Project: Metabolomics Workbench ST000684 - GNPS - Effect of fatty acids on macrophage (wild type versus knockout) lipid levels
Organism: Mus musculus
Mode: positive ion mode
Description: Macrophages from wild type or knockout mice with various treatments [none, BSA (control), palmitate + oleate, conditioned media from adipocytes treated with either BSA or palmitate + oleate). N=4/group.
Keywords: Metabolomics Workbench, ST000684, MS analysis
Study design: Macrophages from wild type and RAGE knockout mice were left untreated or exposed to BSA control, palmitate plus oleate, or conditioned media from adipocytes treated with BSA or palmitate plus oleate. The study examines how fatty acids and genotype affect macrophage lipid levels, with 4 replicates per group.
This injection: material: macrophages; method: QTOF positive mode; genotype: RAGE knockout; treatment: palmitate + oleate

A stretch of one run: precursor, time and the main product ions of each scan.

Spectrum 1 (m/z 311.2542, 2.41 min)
small, <20% at m/z 281.2942	294.2066	221.1170	294.2758	276.1972	294.1812	269.2463	282.2764	250.2487	251.1876	279.2212	277.1759	264.2632	279.2343	251.1432	161.0941	139.1113	191.1763	195.1772	192.9607	223.1471	81.0701	293.2246	293.2977	264.2771	280.2772.
large, >20% at m/z 311.2529.

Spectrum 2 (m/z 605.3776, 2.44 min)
small, <20% at m/z 544.1962.
large, >20% at m/z 322.2134	323.2150	327.2270	321.2097	301.1413.

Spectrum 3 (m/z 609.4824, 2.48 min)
small, <20% at m/z 354.2714	468.3889	511.3002	353.2620	314.1432.
large, >20% at m/z 327.2271	609.4785.

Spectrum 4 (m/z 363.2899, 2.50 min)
small, <20% at m/z 254.2862	251.0505	346.3500	321.2183	321.2040	149.0229	272.3000	340.2198	328.2749	305.2292.
large, >20% at m/z 322.2149	363.2888	328.3255	346.3306.

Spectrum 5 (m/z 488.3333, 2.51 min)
small, <20% at m/z 295.1900	403.2748	470.3305	161.0145	341.3020	453.3532	471.3716	429.2560	327.2234	453.3764	313.2669	313.2871	347.3266.
large, >20% at m/z 488.3310	445.2901	427.2735.

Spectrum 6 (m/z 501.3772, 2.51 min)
small, <20% at m/z 321.2110	381.2328	441.1716	441.2496	59.0646	381.2826	499.8119	483.3849	469.2302	441.2816	381.1716	111.0882	427.2354.
large, >20% at m/z 501.3767.

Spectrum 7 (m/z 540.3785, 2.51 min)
small, <20% at m/z 327.1961	482.3190	133.0858	329.3051	341.3013	89.0594	480.1994	177.1058	480.2230	285.2811	59.0649	221.1447	283.1754.
large, >20% at m/z 523.4180	540.3783.

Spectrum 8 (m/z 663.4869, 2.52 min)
small, <20% at m/z 381.2346	663.4890	333.3156	332.3131.
large, >20% at m/z 321.2117	603.4609.

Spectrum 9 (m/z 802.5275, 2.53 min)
small, <20% at m/z 742.4437	741.4965	741.4478	784.4897	520.2207	701.4856	661.4734	459.2448	742.3540	742.3859	742.4925	371.2270	643.4279	603.5316	337.1619	471.2855.
large, >20% at m/z 520.2698	459.2175	741.4705.

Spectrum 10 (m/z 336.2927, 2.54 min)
small, <20% at m/z 319.2970	262.2574	59.0637	318.2868	98.0615	301.1925	151.0965	319.1801	334.1779	295.2778	133.0825	149.0217	301.1787	319.2691	123.1113	334.1604.
large, >20% at m/z 336.2918.

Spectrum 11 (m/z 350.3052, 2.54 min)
small, <20% at m/z 313.2759	241.2444	239.2369	332.2745	259.2588	151.0957	314.2758	240.2375	254.2433.
large, >20% at m/z 350.3067	315.2816	333.2930.

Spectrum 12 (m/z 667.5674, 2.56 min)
small, <20% at m/z 552.5131.
large, >20% at m/z 337.2928	667.5664.

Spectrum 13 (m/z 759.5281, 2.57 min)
small, <20% at m/z 369.2329	607.4597	387.2400	625.4659.
large, >20% at m/z 759.5328	429.2516	699.5119	295.1958.

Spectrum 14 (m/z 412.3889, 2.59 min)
small, <20% at m/z 395.3600	395.3281	377.3439	363.2862	354.2673	377.2770	376.3072	352.3404	395.3994	371.2361	376.3287	371.2165	352.2040	345.2812	395.0857	394.3195	264.9684	394.2863	377.3072	359.3253	88.1138	256.2544	377.2003	371.1937	377.3247	338.3467	324.3283	377.2230	100.1071.
large, >20% at m/z 412.3913	353.2650	59.0632.

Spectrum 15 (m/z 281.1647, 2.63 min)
small, <20% at m/z 207.0918	206.0892	121.0279	205.0830	122.0310.
large, >20% at m/z 151.0279	150.0259	149.0228	281.1667.

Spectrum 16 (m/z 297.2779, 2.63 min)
small, <20% at m/z 297.2804	205.0836	122.0329	121.0250.
large, >20% at m/z 150.0261	149.0232	280.1617	206.0879.

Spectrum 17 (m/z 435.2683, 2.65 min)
small, <20% at m/z 400.3307	375.2504	104.9930	301.2159	418.3503	382.3169	417.3407	417.3192	375.3186	387.2251	376.2766.
large, >20% at m/z 353.2667.

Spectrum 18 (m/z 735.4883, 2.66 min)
small, <20% at m/z 699.5076	625.4785	387.2523	295.1944.
large, >20% at m/z 379.2816	735.4904.

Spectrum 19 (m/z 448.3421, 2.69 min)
small, <20% at m/z 321.2558	149.1326	201.1647	239.1777	311.2346	199.1461	131.0838	145.0981	309.2719	185.1296	121.1002	161.1338	117.0724	135.1143	119.0838	133.1032	347.2250	147.1144	357.2825	169.1068	395.2906	213.1609	375.3275	251.1812	367.3211	361.2357	241.1978	336.2008	173.1352	124.1174	379.2950.
large, >20% at m/z 448.3406	431.3184	339.2685	413.3019	375.3073.

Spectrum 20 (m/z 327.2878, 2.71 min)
small, <20% at m/z 215.0206	215.0284	226.1043	310.2964	113.0351	286.1735	80.9737	227.0819	59.0625	95.0901	155.0862	309.2814	171.0884	168.0535	295.2688	251.0599	310.3143	309.2461	286.1807	285.1573	243.0922	229.1055	131.0886	93.0703	309.0687.
large, >20% at m/z 98.9856	251.0017	152.0618	251.0412	153.0677	174.9887.

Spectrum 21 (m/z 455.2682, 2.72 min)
large, >20% at m/z 321.2108	455.2697	395.2496.

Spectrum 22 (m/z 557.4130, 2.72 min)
small, <20% at m/z 497.2188	371.2249	89.0587	504.8737	499.3008	497.2502	436.7653	279.0931	549.4001	499.2713	401.2549	379.2798	371.2469	357.3363	221.1463	177.1180	309.2039	221.1317	71.0860	539.4448	57.0720	124.0810	496.2389.
large, >20% at m/z 548.9023	522.4275	372.2251	133.0852.

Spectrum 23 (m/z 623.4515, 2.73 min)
small, <20% at m/z 133.0837	606.3951	313.3026	502.8318	482.3926	89.0600	184.0754	327.0953	161.1121	615.4741	614.9420	243.1483	117.0962	177.1120	328.0699	293.1795	279.1580.
large, >20% at m/z 623.4481	482.3525.

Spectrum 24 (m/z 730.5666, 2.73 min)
small, <20% at m/z 730.5660	247.2414	283.2655.
large, >20% at m/z 357.3006	374.3274	339.2896	265.2527.

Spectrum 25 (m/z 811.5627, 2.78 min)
small, <20% at m/z 751.5392	659.4954.
large, >20% at m/z 455.2690	811.5610	321.2097	395.2470.

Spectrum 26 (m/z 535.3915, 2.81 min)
small, <20% at m/z 475.3096	221.1359	419.2290	177.1108	414.7583	475.2689	313.3116	363.1650	527.3835	89.0605	518.3315	527.4014	307.1186	440.1238	265.1494	533.7067	493.2051	483.9023	475.3547	329.0860	447.3438	406.2582	71.0876	406.2423	155.0934	518.3862	503.3094	475.3826	256.9713	255.1255	363.1744	444.3949	415.2255.
large, >20% at m/z 526.8908	133.0861.

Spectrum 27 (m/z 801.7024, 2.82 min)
small, <20% at m/z 445.3172	445.2639	660.4572	371.2392	741.4830.
large, >20% at m/z 445.4126	379.2822	801.7040.

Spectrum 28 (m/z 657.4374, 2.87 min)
large, >20% at m/z 301.1418	379.2832.

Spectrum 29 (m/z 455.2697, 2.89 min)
large, >20% at m/z 321.2101	455.2676	395.2498.

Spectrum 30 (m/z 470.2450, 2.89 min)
small, <20% at m/z 392.2093	435.3661	113.0611	453.3668	411.2589	334.1670	453.2187	247.1371	339.2929	452.3821	226.1840	453.4045	247.1181	266.1661	461.3349	452.3341	435.3902	453.3463	429.3238	427.3052	421.3017	369.1264	340.7126.
large, >20% at m/z 336.1863	410.2252.

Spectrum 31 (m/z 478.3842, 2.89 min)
small, <20% at m/z 461.3314	437.2981	404.2223	149.1268	461.3799	443.2473	149.0262	83.0868	437.2798	397.2942	155.1341	345.1965	324.1934	443.3417	59.0663	117.0689	443.3601.
large, >20% at m/z 88.1123	395.2473	461.2687	443.2694	460.2497	443.3148	460.3845.

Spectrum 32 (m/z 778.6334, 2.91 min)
small, <20% at m/z 422.3140	422.2954	760.5071	380.2854	605.5496	760.5322	421.3379	379.3015	379.2703	59.0636	743.4525	421.2069	776.1621	603.5264	593.5610	421.2307.
large, >20% at m/z 778.6266.

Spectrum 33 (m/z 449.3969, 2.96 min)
small, <20% at m/z 414.3403	363.3095.
large, >20% at m/z 449.3926	59.0631.

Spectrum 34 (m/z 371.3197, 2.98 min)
small, <20% at m/z 88.1145	129.0538	354.3449	266.9976	355.0902	101.0579	241.1835	354.3001	268.2675	268.9719	336.2936	321.2831	310.9659	111.0415	57.0739	101.0215	303.1518.
large, >20% at m/z 326.3315	59.0624	325.3288	353.3054	326.3023.

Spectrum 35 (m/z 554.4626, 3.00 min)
small, <20% at m/z 266.9986	537.1445	207.0325	494.2572	496.2424	297.0812	133.0828	343.3262	519.1587	356.0701	104.1077	372.1006	89.0584	537.1692	281.0705	327.2075	211.2352.
large, >20% at m/z 371.1023	355.0724	537.4407	281.0508	223.0613.

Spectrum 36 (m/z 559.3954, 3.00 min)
small, <20% at m/z 59.0630	542.1630	486.3980	281.1600	499.2111	477.2355	426.3228	379.2741	292.1707	291.1576	542.4498	412.3352	301.1266	292.1495.
large, >20% at m/z 559.4032.

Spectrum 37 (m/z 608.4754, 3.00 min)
small, <20% at m/z 591.4548	313.1458	205.0814	149.0250	548.2518	326.3005	467.3798	329.3346	591.4208	330.1633	279.1585	330.3130	91.0560.
large, >20% at m/z 608.4738	309.2799.

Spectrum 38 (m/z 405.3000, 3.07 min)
small, <20% at m/z 387.3225	301.1330	237.2410	368.7882	59.0635	240.9424	387.3421	322.2148	89.0635	239.1503	81.0689	237.2252	109.1022	95.0892	195.1088	123.1154.
large, >20% at m/z 405.2959.

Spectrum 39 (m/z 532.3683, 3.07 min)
small, <20% at m/z 497.3870	59.0627	398.2284	309.2011	397.2432	474.2937	398.2477	398.2624	402.3610	472.2794	399.2426	213.1130	142.1401	455.3882	143.0839	393.3506	309.2210	515.3914	515.4266	514.3602	483.3753	451.3845	313.2686	369.2749	199.1454	186.9903	514.4034	472.2579	459.3455	447.3430	165.1600	88.1136	119.0785.
large, >20% at m/z 532.3649.

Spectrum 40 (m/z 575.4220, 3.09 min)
small, <20% at m/z 205.0848	387.3049	206.0911	150.0259	59.0630	499.3585	517.3721	297.1684	517.3463	515.3132.
large, >20% at m/z 575.4214	280.1616	279.1589	149.0226.
